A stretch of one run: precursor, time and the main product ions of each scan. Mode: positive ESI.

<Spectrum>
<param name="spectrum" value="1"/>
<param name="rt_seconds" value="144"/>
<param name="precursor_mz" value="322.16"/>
<mzs>176.031 215.970 219.251 230.218 232.182 234.212 240.073 242.145 248.129 258.120 259.119 260.151 260.965 262.125 263.184 264.164 268.068 276.123 277.134 278.094 279.124 286.104 287.156 290.345 294.095 304.075 305.032 313.164</mzs>
<intensities>5 3 2 2 4 4 2 3 3 5 2 9 4 10 6 3 3 17 5 22 3 13 3 3 4 100 23 2</intensities>
</Spectrum>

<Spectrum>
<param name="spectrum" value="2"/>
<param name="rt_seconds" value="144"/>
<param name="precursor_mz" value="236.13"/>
<mzs>146.063 148.075 150.161 152.168 158.034 159.966 162.152 164.060 173.126 174.036 175.969 177.057 178.994 180.025 189.989 191.189 191.995 193.072 194.058 200.112 204.075 206.215 208.124 213.148 218.050 219.024 221.104 226.863</mzs>
<intensities>4 3 3 3 3 3 3 3 3 5 24 6 3 3 21 5 17 4 5 6 3 2 12 3 100 13 6 4</intensities>
</Spectrum>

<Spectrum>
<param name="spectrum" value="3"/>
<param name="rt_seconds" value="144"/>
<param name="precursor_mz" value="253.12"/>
<mzs>119.962 149.098 152.047 163.033 164.033 165.058 166.047 167.138 168.116 181.071 191.035 192.086 193.153 194.030 197.138 206.055 207.087 208.106 209.112 209.984 211.017 216.990 221.064 224.182 225.069 234.152 235.092 236.112</mzs>
<intensities>18 3 3 4 3 4 5 3 3 3 6 7 7 8 4 6 12 12 11 4 4 5 4 3 5 20 100 14</intensities>
</Spectrum>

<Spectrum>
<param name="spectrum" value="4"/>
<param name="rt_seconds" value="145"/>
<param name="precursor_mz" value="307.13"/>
<mzs>168.071 177.052 178.053 194.065 202.983 217.054 219.138 232.110 243.122 244.079 245.035 246.093 247.071 248.225 249.073 260.133 261.008 262.173 263.053 264.160 271.128 275.069 277.178 278.177 279.100 288.095 289.154 290.102</mzs>
<intensities>5 10 9 4 8 7 4 4 4 7 14 13 9 7 4 8 15 15 28 5 13 3 5 11 7 35 100 30</intensities>
</Spectrum>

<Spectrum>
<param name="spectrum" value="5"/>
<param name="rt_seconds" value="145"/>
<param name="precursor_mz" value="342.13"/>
<mzs>214.108 218.139 224.251 238.268 252.115 253.046 254.199 266.038 268.195 269.074 278.080 279.193 280.155 281.099 282.104 283.161 296.170 297.040 298.130 299.018 300.161 306.118 307.090 314.120 323.247 324.074 325.193 333.052</mzs>
<intensities>2 2 2 3 3 3 3 2 3 2 4 2 9 3 9 3 20 6 18 4 3 16 6 4 6 100 21 4</intensities>
</Spectrum>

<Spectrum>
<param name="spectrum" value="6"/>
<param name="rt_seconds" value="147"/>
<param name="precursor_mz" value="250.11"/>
<mzs>148.168 160.049 162.083 163.006 164.050 177.104 178.059 186.205 188.119 189.096 190.025 191.034 192.072 193.045 194.078 204.046 204.997 206.030 206.999 208.154 214.090 217.955 221.038 221.982 231.105 232.085 233.045</mzs>
<intensities>3 4 3 3 2 4 4 3 8 2 9 6 6 2 3 24 6 18 7 4 8 2 3 10 11 100 18</intensities>
</Spectrum>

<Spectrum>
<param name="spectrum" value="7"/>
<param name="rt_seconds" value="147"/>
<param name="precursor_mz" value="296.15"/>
<mzs>194.107 196.044 206.062 207.150 208.044 210.091 218.115 222.112 224.086 232.059 233.052 234.115 235.072 236.037 237.134 238.006 240.061 250.161 251.083 252.090 253.211 254.092 260.121 261.018 268.111 277.090 278.103 279.033</mzs>
<intensities>3 3 6 3 3 3 3 5 3 4 3 7 5 11 4 5 3 17 8 19 3 3 10 3 7 16 100 18</intensities>
</Spectrum>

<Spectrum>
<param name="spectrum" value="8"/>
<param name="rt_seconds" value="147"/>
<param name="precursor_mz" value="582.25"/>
<mzs>392.197 422.298 435.057 441.439 450.966 453.252 502.121 504.280 507.149 516.359 520.294 522.185 523.356 525.053 536.080 537.219 538.181 539.283 541.562 545.180 546.092 547.044 548.000 550.262 563.064 564.138 565.087 573.368</mzs>
<intensities>4 4 3 3 4 4 5 4 5 3 10 4 4 3 6 9 21 7 4 6 28 14 4 4 6 100 44 10</intensities>
</Spectrum>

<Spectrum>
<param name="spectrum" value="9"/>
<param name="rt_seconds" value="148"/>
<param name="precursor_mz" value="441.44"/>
<mzs>303.192 325.127 352.068 359.131 361.151 363.174 365.330 369.043 377.150 379.127 380.043 381.238 382.120 395.046 396.105 397.200 398.069 399.179 405.045 406.157 410.150 412.177 413.119 423.121 424.094 425.156 432.341</mzs>
<intensities>3 2 4 2 3 3 3 2 2 10 5 5 6 10 9 20 10 2 16 6 2 2 4 100 45 6 3</intensities>
</Spectrum>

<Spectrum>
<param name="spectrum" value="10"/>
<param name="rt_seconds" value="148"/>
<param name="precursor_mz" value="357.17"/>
<mzs>198.095 210.995 211.985 222.121 223.159 224.006 225.132 239.074 242.119 254.096 267.144 268.109 284.127 286.101 293.121 295.169 296.219 297.041 298.140 311.047 312.077 313.100 314.128 321.102 322.021 338.216 339.142 340.112</mzs>
<intensities>5 4 5 5 6 5 12 5 7 87 5 7 4 14 11 6 4 7 14 8 6 14 5 10 5 23 100 24</intensities>
</Spectrum>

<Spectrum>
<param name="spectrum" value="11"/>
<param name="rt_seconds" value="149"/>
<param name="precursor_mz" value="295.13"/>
<mzs>193.151 221.071 231.075 232.102 233.101 234.155 235.159 236.090 248.148 249.117 250.130 251.114 252.020 259.030 265.121 267.127 276.169 277.029 278.039</mzs>
<intensities>2 3 2 2 5 5 5 3 3 8 10 11 2 7 3 4 20 100 17</intensities>
</Spectrum>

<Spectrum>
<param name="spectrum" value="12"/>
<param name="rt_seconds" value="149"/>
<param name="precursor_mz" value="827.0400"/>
<mzs>267.258 479.100 493.317 547.518 594.236 609.292 644.224 650.416 667.139 678.886 697.238 726.040 734.471 746.214 764.305 765.417 767.111 781.221 782.215 783.121 794.280 804.675 808.169 809.053 810.001 814.525 817.907 827.032</mzs>
<intensities>9 7 6 8 6 10 10 8 6 6 12 14 9 8 10 8 8 9 23 24 11 15 100 58 27 18 9 17</intensities>
</Spectrum>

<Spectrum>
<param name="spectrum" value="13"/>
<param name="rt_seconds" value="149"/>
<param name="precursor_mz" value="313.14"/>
<mzs>224.170 225.041 235.052 241.050 249.105 249.941 251.111 252.149 253.177 254.086 267.196 268.102 269.154 271.097 277.044 285.211 295.121 296.086 304.161</mzs>
<intensities>4 2 2 2 5 2 6 4 9 5 18 4 16 3 12 4 100 23 6</intensities>
</Spectrum>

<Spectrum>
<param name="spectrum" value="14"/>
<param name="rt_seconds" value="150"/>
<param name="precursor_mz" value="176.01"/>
<mzs>73.946 81.920 87.037 96.890 98.001 112.038 116.065 123.024 127.015 127.967 129.989 131.059 133.130 133.910 134.924 139.941 144.069 145.126 147.096 148.098 148.999 155.031 156.082 157.164 158.010 158.965 166.032 167.150</mzs>
<intensities>4 6 4 5 4 7 9 8 6 18 28 5 14 20 8 4 8 4 9 50 4 4 6 5 100 32 3 27</intensities>
</Spectrum>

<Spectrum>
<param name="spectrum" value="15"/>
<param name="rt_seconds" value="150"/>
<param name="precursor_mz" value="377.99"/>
<mzs>296.042 314.130 315.228 316.092 317.072 318.069 319.114 331.237 332.127 333.062 334.133 335.138 341.145 342.090 343.060 347.025 350.233 359.167 360.035 361.062 369.107</mzs>
<intensities>2 3 4 7 4 4 2 4 9 14 17 3 5 9 4 2 3 41 100 19 3</intensities>
</Spectrum>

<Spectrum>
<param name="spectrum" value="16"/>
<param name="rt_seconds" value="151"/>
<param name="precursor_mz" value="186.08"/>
<mzs>86.072 95.971 98.075 100.027 108.930 111.986 114.015 116.047 124.035 125.933 126.858 135.953 138.067 140.039 141.057 142.058 144.061 149.976 151.114 154.031 155.917 157.881 164.062 167.950 168.989 176.814</mzs>
<intensities>2 2 2 3 2 4 2 3 2 20 6 2 4 13 2 10 16 6 5 4 4 9 3 100 8 7</intensities>
</Spectrum>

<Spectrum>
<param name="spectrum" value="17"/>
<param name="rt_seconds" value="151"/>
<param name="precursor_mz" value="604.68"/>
<mzs>352.875 379.672 469.888 471.125 488.078 505.174 515.221 530.048 531.282 532.283 542.153 542.985 545.186 546.197 550.514 558.182 559.060 560.165 561.293 568.123 569.284 571.378 573.164 576.284 586.075 587.147 588.283 595.209</mzs>
<intensities>5 3 6 4 7 5 4 5 4 4 14 5 7 4 4 4 13 34 27 17 11 4 3 6 100 84 8 9</intensities>
</Spectrum>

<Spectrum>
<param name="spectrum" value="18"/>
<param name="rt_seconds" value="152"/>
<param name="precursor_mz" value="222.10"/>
<mzs>87.948 102.083 116.076 130.040 136.074 138.010 146.945 148.030 150.077 158.052 160.050 162.049 163.043 164.088 174.964 176.055 176.904 178.020 179.164 179.952 186.061 190.103 194.136 203.096 204.044 205.073 207.096 213.048</mzs>
<intensities>8 4 6 11 4 3 4 56 3 3 5 7 3 3 6 20 5 16 3 11 6 3 11 6 100 10 7 3</intensities>
</Spectrum>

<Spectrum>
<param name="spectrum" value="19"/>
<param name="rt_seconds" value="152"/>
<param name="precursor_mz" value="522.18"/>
<mzs>360.330 364.166 397.265 416.052 417.156 418.125 434.241 442.133 449.208 458.227 460.169 461.185 476.129 477.147 478.164 486.140 487.096 490.157 492.303 494.231 503.316 504.125 505.143 506.313 513.444</mzs>
<intensities>3 2 2 3 3 3 5 6 3 3 8 7 14 7 15 14 12 7 2 3 5 100 24 3 2</intensities>
</Spectrum>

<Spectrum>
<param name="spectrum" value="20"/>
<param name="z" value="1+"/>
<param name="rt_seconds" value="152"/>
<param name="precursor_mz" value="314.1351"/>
<mzs>181.968 250.069 252.122 254.159 255.001 268.071 269.165 270.143 272.112 278.043 279.084 286.118 296.039 297.013 304.827</mzs>
<intensities>3 4 8 9 4 14 4 11 2 12 3 5 100 15 8</intensities>
</Spectrum>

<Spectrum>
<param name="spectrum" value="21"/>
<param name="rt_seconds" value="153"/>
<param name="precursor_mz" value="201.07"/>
<mzs>111.039 113.873 126.901 129.040 141.042 142.018 151.089 154.963 155.987 157.127 159.155 165.084 167.961 168.971 170.972 172.995 177.946 182.039 182.996 184.084 185.963 191.772</mzs>
<intensities>3 3 4 9 6 17 2 13 3 4 4 2 13 3 3 16 3 4 28 20 100 5</intensities>
</Spectrum>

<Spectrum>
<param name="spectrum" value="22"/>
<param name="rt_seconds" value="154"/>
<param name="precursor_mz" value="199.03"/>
<mzs>68.912 72.013 82.889 84.012 84.898 85.912 92.961 94.936 96.967 98.097 100.004 107.059 110.997 113.964 121.098 125.002 128.110 135.062 139.066 153.004 156.028 157.949 163.045 171.130 180.164 181.069 182.149 189.958</mzs>
<intensities>14 13 43 10 9 9 11 21 34 9 15 21 20 19 20 13 10 13 17 17 11 20 24 15 17 100 22 10</intensities>
</Spectrum>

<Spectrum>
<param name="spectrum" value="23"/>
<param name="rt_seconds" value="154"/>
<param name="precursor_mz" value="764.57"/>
<mzs>327.240 396.428 424.210 544.083 557.347 581.630 591.550 596.053 606.123 621.303 631.585 668.133 675.242 676.090 683.198 702.353 706.279 710.390 720.034 721.214 727.792 728.469 729.177 734.044 746.063 746.995 748.315 755.120</mzs>
<intensities>7 7 14 11 17 6 5 7 5 6 8 8 8 6 10 19 13 5 24 11 10 6 14 13 100 93 14 6</intensities>
</Spectrum>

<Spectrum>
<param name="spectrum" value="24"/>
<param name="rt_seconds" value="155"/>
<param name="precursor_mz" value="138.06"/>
<mzs>66.969 68.969 82.013 83.064 84.064 92.998 95.096 95.910 96.939 97.929 100.111 107.978 109.112 109.966 111.046 114.874 119.980 120.933 123.083 129.144</mzs>
<intensities>6 8 15 4 4 7 9 100 30 4 2 4 4 69 37 3 49 20 5 17</intensities>
</Spectrum>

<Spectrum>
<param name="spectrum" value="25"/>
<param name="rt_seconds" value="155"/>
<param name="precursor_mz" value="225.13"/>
<mzs>83.943 111.946 126.016 128.143 130.056 137.131 139.043 152.196 153.081 163.091 164.090 164.999 166.059 169.034 178.049 179.015 180.009 181.123 182.052 183.157 189.062 193.089 195.200 197.094 206.105 207.043 208.036 215.757</mzs>
<intensities>3 8 11 8 5 5 3 3 5 3 5 14 6 3 3 20 8 7 3 8 5 3 3 20 12 100 25 7</intensities>
</Spectrum>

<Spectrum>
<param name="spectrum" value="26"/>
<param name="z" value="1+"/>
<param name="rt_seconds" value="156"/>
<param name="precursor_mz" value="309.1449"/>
<mzs>124.006 178.984 180.068 184.087 218.951 220.036 236.180 245.221 246.153 247.124 248.174 249.087 250.148 251.110 262.197 263.081 264.117 265.116 266.136 273.113 274.096 278.034 279.021 280.037 281.064 290.141 291.145 292.031</mzs>
<intensities>4 3 3 3 4 5 2 3 4 9 5 6 9 3 6 13 13 13 4 8 4 3 5 2 5 25 100 21</intensities>
</Spectrum>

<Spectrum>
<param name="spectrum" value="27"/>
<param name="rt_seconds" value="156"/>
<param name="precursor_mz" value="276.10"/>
<mzs>113.980 141.075 146.951 184.118 200.251 200.956 202.120 203.087 204.057 212.051 214.142 216.069 217.001 218.125 226.127 230.126 231.148 232.105 234.203 240.196 244.188 246.120 247.273 248.172 257.216 258.048 259.032 267.166</mzs>
<intensities>3 3 3 3 4 3 3 3 3 11 13 16 8 3 3 30 11 24 7 9 4 4 3 9 9 100 22 6</intensities>
</Spectrum>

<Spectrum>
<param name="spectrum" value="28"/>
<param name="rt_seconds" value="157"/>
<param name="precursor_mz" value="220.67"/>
<mzs>133.107 144.091 146.020 146.950 148.049 158.134 159.072 160.040 161.098 161.995 170.178 174.089 175.037 176.143 177.008 178.082 178.968 180.157 184.136 190.035 191.081 192.005 192.950 201.993 203.045 204.011 205.106 211.967</mzs>
<intensities>3 3 4 4 4 3 3 7 5 5 3 19 48 11 13 14 9 3 9 3 5 19 11 69 100 12 4 5</intensities>
</Spectrum>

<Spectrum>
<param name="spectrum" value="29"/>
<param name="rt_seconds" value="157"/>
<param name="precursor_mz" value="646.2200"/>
<mzs>388.103 426.091 428.745 500.002 517.241 552.511 582.205 583.268 584.209 592.225 594.045 600.040 602.208 610.042 616.227 627.221 628.136 629.302 637.187</mzs>
<intensities>3 2 2 2 3 2 4 3 6 2 3 13 10 11 3 5 100 13 3</intensities>
</Spectrum>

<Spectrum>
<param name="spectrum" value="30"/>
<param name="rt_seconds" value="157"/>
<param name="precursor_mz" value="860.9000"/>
<mzs>338.083 367.985 405.233 410.984 440.386 465.235 469.875 472.389 529.136 585.833 604.534 656.019 665.467 679.681 686.270 700.429 758.470 775.724 799.271 800.142 805.983 807.047 815.270 816.051 816.697 824.151 842.169 842.952</mzs>
<intensities>8 16 7 11 8 8 9 10 9 8 9 17 10 15 13 9 8 11 9 8 18 16 9 32 19 31 100 37</intensities>
</Spectrum>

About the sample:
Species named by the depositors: Coral reef sea water
Mass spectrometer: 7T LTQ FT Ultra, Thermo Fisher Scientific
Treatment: off reef seawater
Material: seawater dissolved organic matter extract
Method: reverse phase LC, positive ESI, FT-ICR
Setting: near-shore hard bottom reef
Data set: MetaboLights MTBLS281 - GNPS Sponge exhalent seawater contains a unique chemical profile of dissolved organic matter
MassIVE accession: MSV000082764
